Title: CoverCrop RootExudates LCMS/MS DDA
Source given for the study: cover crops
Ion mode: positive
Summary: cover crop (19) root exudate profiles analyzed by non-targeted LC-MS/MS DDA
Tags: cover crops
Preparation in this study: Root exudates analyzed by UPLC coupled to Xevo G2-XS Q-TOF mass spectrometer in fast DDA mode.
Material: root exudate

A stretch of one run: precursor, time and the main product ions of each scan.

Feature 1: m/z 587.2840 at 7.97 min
strong (>30%): 579.3033 558.7878 558.2933 546.2021 536.2949 489.7823 488.3339 433.2035 425.3428 413.1286 384.0780 369.7583 355.0840 297.0368 265.1104 207.0665
medium (5-30%): 557.1611 535.9143 529.0829 505.3056 415.1959 406.2368 327.0096 319.1001 300.1361 278.0801 105.0400 85.0690

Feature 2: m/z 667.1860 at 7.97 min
strong (>30%): 265.1077 207.0712
medium (5-30%): 651.3727 650.4222 631.2939 609.1570 593.3118 588.8300 584.3369 562.2148 474.2617 461.1457 404.1140 311.0956 265.1194 238.2097 229.0500 171.0714 155.0967 149.0231
weak (<5%): 650.7894 569.3486 542.2799 493.1623 403.0958 266.1154 229.0415 189.0620

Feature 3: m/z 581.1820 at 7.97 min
strong (>30%): 403.1070 367.1149
medium (5-30%): 563.3254 498.2227 466.2444 462.1527 449.2305 438.2983 414.1358 385.1667 368.1088 367.1373 356.3086 355.1850 292.1704 265.1104 249.1183 219.1080 219.0966 209.0736 208.0698 207.0706 207.0562 202.0876 163.1111 157.0511 149.0229 123.0436

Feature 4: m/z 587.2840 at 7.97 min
strong (>30%): 527.2498 466.7671 443.2988 266.1188 214.1520 207.0771 207.0641 184.0849 165.1059 149.0273 139.0766 133.0874 130.0406
medium (5-30%): 579.3030 558.7955 557.3457 542.2272 513.1750 465.7504 435.1296 384.7027 363.0573 356.0934 355.0746 347.9902 299.1367 241.1640 208.0757

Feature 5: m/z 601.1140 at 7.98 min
strong (>30%): 229.0473
medium (5-30%): 435.1069 230.0504 207.0652 149.0235
weak (<5%): 171.0063

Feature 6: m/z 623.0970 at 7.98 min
strong (>30%): 229.0480 207.0691
medium (5-30%): 609.4047 500.2471 457.1001 457.0867 357.1683 265.1049 230.0585 229.0576 208.0644 150.0361 149.0316 149.0226
weak (<5%): 601.2360 543.3092 523.2994 522.2855 452.7166 440.2242 435.1231 417.0634 395.0904 342.1973 309.0999 247.0974 171.0104 130.0472

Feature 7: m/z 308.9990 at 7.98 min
strong (>30%): 291.1791 252.1441 252.0771 245.1453 212.1575 193.0710 166.0908 161.0977 150.1375 139.1139 124.0478 123.0880 107.0877 99.0451 80.0274
medium (5-30%): 292.2101 266.1812 250.1288 182.1605 163.1116 142.9887 133.0101 129.0020 121.0322 112.0891 109.0989 105.0366 95.0611

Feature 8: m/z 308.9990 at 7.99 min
strong (>30%): 279.1642 267.0290 252.9445 251.1756 236.1401 221.1488 221.1247 221.1062 210.2264 208.1199 204.0690 177.1206 167.0776 163.1105 163.0682 157.0997 156.1812 147.1232 147.0762 137.0984 135.1201 133.0745 119.0805 109.1012 107.0506 99.0830 96.0625 95.0537

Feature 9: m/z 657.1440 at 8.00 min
strong (>30%): 617.0983 451.1035 263.0908
medium (5-30%): 622.3245 577.2714 568.3380 557.3013 510.1478 509.1443 491.1395 467.1688 452.1146 451.0654 436.1335 436.1150 435.1249 435.1116 303.1045 303.0804 245.0435 207.0638 205.0506
weak (<5%): 582.7845 536.8661 437.7310 401.1277 357.2001 149.0243

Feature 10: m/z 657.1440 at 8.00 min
strong (>30%): 617.1047 509.1477 451.0916 435.1031 263.0913
medium (5-30%): 629.8513 618.1098 617.0756 575.6263 559.0771 511.1480 494.2698 451.1143 436.1190 421.1119 412.2404 395.0771 369.6617 322.1547 303.0783 296.1476 287.0963 265.1017 264.0925 245.0446 207.0634 205.0476 149.0212

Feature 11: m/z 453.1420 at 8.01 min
strong (>30%): 412.2634 380.2686 260.2121 197.0143 189.0515
medium (5-30%): 436.2597 413.9663 383.1538 372.3065 337.1261 332.6996 295.1295 289.1100 281.1729 279.2195 279.1303 263.0250 251.0787 229.0977 227.1258 211.1922 210.1409 191.1102 187.0318 185.1076 181.0556 149.0222 145.1042

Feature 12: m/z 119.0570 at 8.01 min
strong (>30%): 91.0550 77.0399
medium (5-30%): 116.0629 115.0616 115.0547 105.0658 104.0572 103.0654 103.0583 103.0524 92.0581 79.0581 78.0558 78.0493 78.0419 65.0380 65.0332
weak (<5%): 117.0739 104.0632 51.0241

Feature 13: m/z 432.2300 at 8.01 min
strong (>30%): 135.0809 119.0864
medium (5-30%): 418.2178 392.2461 391.1882 389.2101 386.2248 359.2177 342.2205 332.1796 265.1461 247.1425 247.0247 237.1474 233.0794 211.1252 210.1506 207.0693 206.1283 205.1267 205.1125 154.0916 133.0732 120.0627 117.0680 107.0877 105.0788 104.0685

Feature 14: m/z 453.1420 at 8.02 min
strong (>30%): 413.2606 412.2705 412.2541
medium (5-30%): 437.3183 435.2367 409.2844 356.3001 348.1256 330.1866 326.2888 325.2655 319.0084 313.2262 305.1709 305.1531 281.0390 265.1961 264.0710 254.2511 246.0742 241.1328 216.1141 214.0036 208.0757 207.0614 107.0904 105.0401 105.0334

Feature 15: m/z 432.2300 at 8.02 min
strong (>30%): 265.1451 135.0815 119.0828 107.0888
medium (5-30%): 389.2454 351.1891 351.1682 351.1235 350.1251 332.1413 266.1587 266.1474 241.1667 234.0748 233.1144 214.1277 205.1391 204.1324 203.1064 190.0642 180.0896 175.1038 173.1077 165.9436 129.0555 120.0905 105.0773 82.0349

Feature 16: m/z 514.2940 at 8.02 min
strong (>30%): 119.0863 100.1194 100.1127
medium (5-30%): 514.2893 492.5199 474.2871 454.2678 425.2449 389.1263 349.1139 329.1136 311.2147 288.1548 274.1761 260.1708 259.1359 247.0569 245.0123 239.1797 238.1097 221.1640 209.1196 189.0972 161.0972 144.0724 112.1189 101.1178 101.0733

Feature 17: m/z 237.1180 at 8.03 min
strong (>30%): 177.1309 149.1314 131.0885 121.1006 119.0857 107.0860 105.0683 93.0685
medium (5-30%): 207.1034 177.1186 160.1188 159.1176 150.1376 149.0934 144.0960 135.1115 133.0992 132.0851 123.0779 121.0622 109.1012 107.0923 105.0767 91.0585 91.0511 80.0623 79.0557 69.0759

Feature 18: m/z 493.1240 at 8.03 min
strong (>30%): 265.1064 247.0955
medium (5-30%): 453.2008 435.1204 435.1041 337.0075 287.0949 207.0673 189.0537 149.0235
weak (<5%): 475.2993 452.2177 436.1069 395.2480 363.1151 346.1423 317.1579 313.2268 266.1171 248.0988 248.0887 247.0603 208.0805 207.0784 156.0305

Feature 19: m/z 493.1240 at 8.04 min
strong (>30%): 265.1090 247.1100 247.0980
medium (5-30%): 447.3502 436.1254 313.2359 287.0945 248.0960 207.0749 189.0551 149.0238 127.0812
weak (<5%): 491.1645 475.1634 453.1916 435.1101 420.1629 407.2923 395.2344 377.0521 334.2840 320.1736 287.0801 261.0492 248.1031 247.0585 219.1464

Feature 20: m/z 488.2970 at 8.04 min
strong (>30%): 340.1581 100.1125
medium (5-30%): 470.2191 347.2603 340.1768 323.2032 323.1913 317.2961 313.0826 301.1351 265.1402 265.1102 265.0846 205.1316 189.0542 157.0802 149.0281 149.0199 137.0556 83.0933
weak (<5%): 454.2296 373.1508 366.1724 321.1909 297.9908 203.0755 199.1816 101.1224

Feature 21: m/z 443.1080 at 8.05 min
strong (>30%): 247.0975 189.0560
medium (5-30%): 317.1035 248.1075 248.0973 247.1109 190.0718
weak (<5%): 425.2064 423.2888 403.1741 315.0818 290.8835 271.1694 258.2002 239.1730 197.0480 190.0510 169.0818 167.0390 149.0185 133.9288 125.0973

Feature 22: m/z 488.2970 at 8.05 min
strong (>30%): 100.1131
medium (5-30%): 488.2909 340.1656 339.1541 315.1345 281.0935 274.7478 265.1415 265.1030 247.0927 243.0344 207.0431 189.1367 189.0181 101.1213
weak (<5%): 447.1529 427.2591 340.1522 313.0806 301.0674 287.1717 207.0770 205.1204 171.1464 149.0339 98.0996 83.0856 55.0536

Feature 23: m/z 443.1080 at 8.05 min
strong (>30%): 247.1043 247.0926 189.0537
medium (5-30%): 402.2139 341.7310 281.1303 249.2445 248.1040 248.0927 246.1252 223.1747 190.0683 190.0581 147.0883 113.0988
weak (<5%): 426.3260 426.2802 415.2182 403.1823 315.0969 257.2291 247.0591 237.0798 215.1026 157.0462 149.0233 127.1145 114.1256

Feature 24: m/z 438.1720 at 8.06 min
strong (>30%): 417.2198 411.1717 403.2427 398.2404 397.2371 396.7813 352.0131 308.1367 283.1801 282.1591 255.2553 252.8871 249.1004 247.1086 247.0891 202.1756 201.0871 190.0755 189.0558 187.0783 174.0815 162.0446 157.1076 151.1138 149.0239 142.1618 110.0363 83.0876

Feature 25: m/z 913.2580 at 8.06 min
strong (>30%): 913.2552
weak (<5%): 905.3856 903.9121 903.2217 898.5431 896.5452 870.4659 869.3897 864.7470 855.3209 846.7406 828.4476 819.9389 792.8438 732.2946 722.4221 709.2452 689.8357 654.1973 596.7410 533.1389 499.2954 434.3196 411.1954 369.1784 265.1092 197.1080 121.0179

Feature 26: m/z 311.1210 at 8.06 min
strong (>30%): 205.1347 205.1224 177.1278
medium (5-30%): 265.1141 215.1006 201.0869 199.8954 189.1264 186.1325 178.0258 164.1207 159.1221 159.1150 151.1154 149.0988 135.1131 135.0835 131.0918 127.0783 121.1085 121.0996 120.0996 119.0889 114.0627 111.0504 107.0851 105.0721 71.0883

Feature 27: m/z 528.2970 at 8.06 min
strong (>30%): 512.3582 500.2597 499.2609 497.1711 470.1892 447.1357 443.1324 429.3212 424.0714 422.1765 412.1689 368.2355 361.1798 355.0938 320.2313 318.1180 304.2214 299.2055 279.0239 271.1260 259.2192 247.1238 234.1259 225.0738 209.1442 180.1035 174.1453 150.0314

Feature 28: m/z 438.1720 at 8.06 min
strong (>30%): 421.1419 411.1597 361.2489 348.2970 303.1244 247.1130 247.1013 189.0500 187.1271 149.0204 123.0406 105.0351
medium (5-30%): 379.2457 365.2860 353.2116 315.0798 304.1358 244.1450 224.1888 215.0379 209.0737 207.9965 191.0541 189.1121 184.0687 176.0825 159.1154 142.1581

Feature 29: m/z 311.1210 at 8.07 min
strong (>30%): 205.1268 177.1299 159.1230 149.0559 135.0818 121.0980
medium (5-30%): 270.1913 228.0957 223.1447 223.1347 223.0485 213.0627 205.1157 195.1377 191.1870 178.1307 170.0733 157.1035 149.1351 145.1058 144.0854 137.0620 130.0205 123.0834 119.0883 117.0759 111.0814 79.0572

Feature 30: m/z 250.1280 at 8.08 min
strong (>30%): 235.1399 221.1193 208.1116
medium (5-30%): 236.1435 236.1286 236.0683 235.1508 235.1281 235.0454 222.1234 222.1006 207.1016 206.1009 177.1266 176.0695 159.1250 149.0984 143.0841 135.1262 135.1175 135.0783 132.0960 123.0809 121.1072 117.0769 105.0692 95.0900 93.0707

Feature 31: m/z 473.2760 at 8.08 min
strong (>30%): 268.2650 206.0466
medium (5-30%): 473.2714 413.1469 335.3055 327.3007 313.3330 305.1917 269.2629 207.0546
weak (<5%): 456.2816 353.1599 351.1174 309.1379 301.2587 273.0629 269.2745

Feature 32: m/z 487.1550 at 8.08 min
strong (>30%): 339.1558 100.1115
medium (5-30%): 446.1934 431.2721 427.2477 402.2320 395.1688 389.2599 371.1535 346.0956 339.1405 337.0511 321.1330 316.1217 288.1792 287.0571 265.1002 261.1441 254.1495 247.0623 238.1587 205.1205 149.0221 121.0899 115.0783 100.1217 83.0908 79.0566

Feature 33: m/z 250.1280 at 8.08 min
strong (>30%): 235.1380 222.1287 221.1239
medium (5-30%): 236.1429 235.1505 235.1291 223.1295 220.1108 208.1107 177.1379 177.1293 161.1352 159.1182 153.0256 147.0321 143.0846 135.1186 135.0904 135.0816 131.0833 128.0616 121.0605 113.0614 107.0870 105.0707 105.0314 95.0849 79.0581

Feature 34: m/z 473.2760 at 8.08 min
strong (>30%): 335.3015 268.2645 206.0466
medium (5-30%): 364.1672 351.9354 348.2902 347.1388 336.3112 294.3108 281.0800 273.0804 272.0496 269.2723 269.2623 257.0724 227.0641 195.0359 185.0291 99.0445
weak (<5%): 456.3149 442.1506 413.1480 405.9758 341.0543 336.2990 298.0589 287.0805 208.0783

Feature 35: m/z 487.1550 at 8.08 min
strong (>30%): 339.1574 100.1130
medium (5-30%): 470.3452 459.7701 381.2513 347.1535 340.1816 340.1599 315.1387 314.1517 83.0873
weak (<5%): 422.1938 406.1966 405.0606 390.1986 352.2444 325.2078 314.0618 301.0802 279.1552 233.1272 189.0515 183.1027 168.0900 162.0210 151.1291 148.1121 145.1020

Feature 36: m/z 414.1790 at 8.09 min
strong (>30%): 397.2382 373.1964 356.1901 356.0868 356.0716 344.1515 339.1999 335.0744 333.0905 305.2199 291.1193 290.1717 289.1319 251.1599 245.0943 208.0673 203.1157 189.0538 168.1038 161.1296 159.1159 156.1108 153.0955 148.1250 121.1059 119.0889 93.0643 91.0589

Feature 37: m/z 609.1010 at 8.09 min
strong (>30%): 600.8062 599.3195 595.2911 591.3206 586.7930 569.2375 565.3502 552.2034 545.2229 524.0604 459.2856 411.2282 385.1431 382.1757 367.1826 335.0956 328.1301 312.6632 265.1017 247.0989 237.0425 229.0505 222.1435 215.0922 209.0841 207.0661 192.1120 149.0329

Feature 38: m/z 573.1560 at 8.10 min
strong (>30%): 425.1632 265.1041 229.0465 207.0728
medium (5-30%): 567.5947 538.2346 518.6088 515.3090 515.2397 515.1367 508.5505 499.0382 491.2234 470.7675 453.1096 425.1763 425.1467 407.1444 385.1707 367.1062 335.2349 265.1579 265.1234 208.0746 207.0612 171.0716 149.0255 139.0708

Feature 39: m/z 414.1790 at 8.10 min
strong (>30%): 398.1771 373.1445 372.1723 300.0887 298.0412 297.0455 281.0605 270.1596 207.0671 162.0985 150.0369 149.0190 119.0843
medium (5-30%): 374.1541 357.2158 299.1414 298.1596 298.0524 292.1000 266.1103 229.0546 208.0677 206.0901 198.1607 183.0494 175.1438 149.0277 134.1149

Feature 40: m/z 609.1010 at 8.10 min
strong (>30%): 581.1672 572.0054 568.9924 539.2084 516.3107 505.1192 496.3093 493.1666 457.3740 444.1317 437.2431 422.1691 395.0791 386.2402 375.1219 372.2029 355.0773 353.2670 343.6529 269.1167 263.0678 260.2093 248.0918 247.0979 229.0543 211.0347 189.0563 147.1189

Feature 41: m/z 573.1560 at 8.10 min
strong (>30%): 425.1606 229.0503
medium (5-30%): 556.4259 517.3202 472.3196 457.6502 457.1877 448.2563 443.1102 426.1552 425.1756 401.1905 387.8679 385.1619 378.0851 349.2725 316.1544 288.1643 265.1100 263.1249 230.0587 230.0509 209.1076 207.0697 207.0598 189.0249 179.1111 149.0243

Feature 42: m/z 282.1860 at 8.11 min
strong (>30%): 264.1727 254.1894 253.2031 252.1781 242.2939 241.1275 233.0769 211.1391 211.1233 201.0441 200.1457 196.9860 196.1280 196.1066 190.1312 186.1349 163.1136 145.1078 145.0987 135.1089 134.1011 119.0877 111.0559 106.0457 105.0743 101.0223 93.0674 77.0432

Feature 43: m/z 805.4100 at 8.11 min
strong (>30%): 741.7411 688.6670 678.7188 665.3038 618.2115 207.0634
medium (5-30%): 788.4676 786.1343 775.8104 771.0729 761.2579 756.6682 756.3422 753.5475 753.3187 749.4203 749.3617 691.1806 690.1702 611.7352 605.2540 600.3205 598.1358 578.7101 575.2436 319.1510 227.1057 133.0847

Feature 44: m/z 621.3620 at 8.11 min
strong (>30%): 613.3333 611.5453 563.1871 534.2245 479.1006 475.2652 465.2284 463.9067 461.0329 447.1743 436.1635 425.1365 417.1561 407.1526 384.1477 380.9853 357.2024 317.1584 241.0756 231.1266 229.0577 207.0700 179.9820 152.0475
medium (5-30%): 264.1256 259.1465 230.0564 165.0937

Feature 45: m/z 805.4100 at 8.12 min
strong (>30%): 805.4087
medium (5-30%): 782.7816 710.6943 684.1103 618.8150 453.2052 385.0974
weak (<5%): 796.9377 765.8886 765.4617 735.8513 705.9978 688.2792 683.9884 674.8735 668.6567 616.2833 611.3713 582.8956 579.1532 548.1244 543.0887 534.3868 448.2448 409.1847 165.1317 154.0473 133.0791

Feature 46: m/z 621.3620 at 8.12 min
strong (>30%): 617.3654 603.3100 577.2974 575.3157 568.3762 534.7325 498.6764 495.7755 480.2481 458.1871 440.1037 437.3421 432.0873 403.7160 403.0941 395.2132 375.1728 371.2001 350.2497 333.0994 317.1555 312.6902 235.1197 225.1497 220.1463 207.0683 193.1264 191.0845

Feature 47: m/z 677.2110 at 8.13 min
strong (>30%): 265.1078
medium (5-30%): 266.1123 207.0640 149.0246
weak (<5%): 471.1693

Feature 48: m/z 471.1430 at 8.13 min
strong (>30%): 265.1090 207.0654 149.0231
medium (5-30%): 413.1299 376.2005 361.1710 297.0506 297.0385 266.1115 247.1093 189.0538 150.0247 150.0169
weak (<5%): 413.2156 413.1169 411.2085 389.1892 389.1338 349.1217 306.2517 297.0317 287.1331 266.1234 260.2290 244.1191 225.0826 161.1233 121.0268

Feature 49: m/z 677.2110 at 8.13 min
strong (>30%): 265.1078
medium (5-30%): 266.1118 207.0661 149.0246

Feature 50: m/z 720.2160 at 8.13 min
strong (>30%): 720.2256
weak (<5%): 632.8393 496.1518 349.1093 269.1663 267.1152 266.1057 265.1073 221.1375 207.0633 149.0259

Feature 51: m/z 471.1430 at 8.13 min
strong (>30%): 207.0636 149.0228
medium (5-30%): 356.0864 355.0840 297.0390 266.1101 265.1091 247.1365 208.0751 189.0675 189.0544 150.0277
weak (<5%): 440.2011 369.2043 343.1635 327.1993 301.1886 297.0281 266.1247 265.1211 255.0534 174.1460 161.0631 150.0379
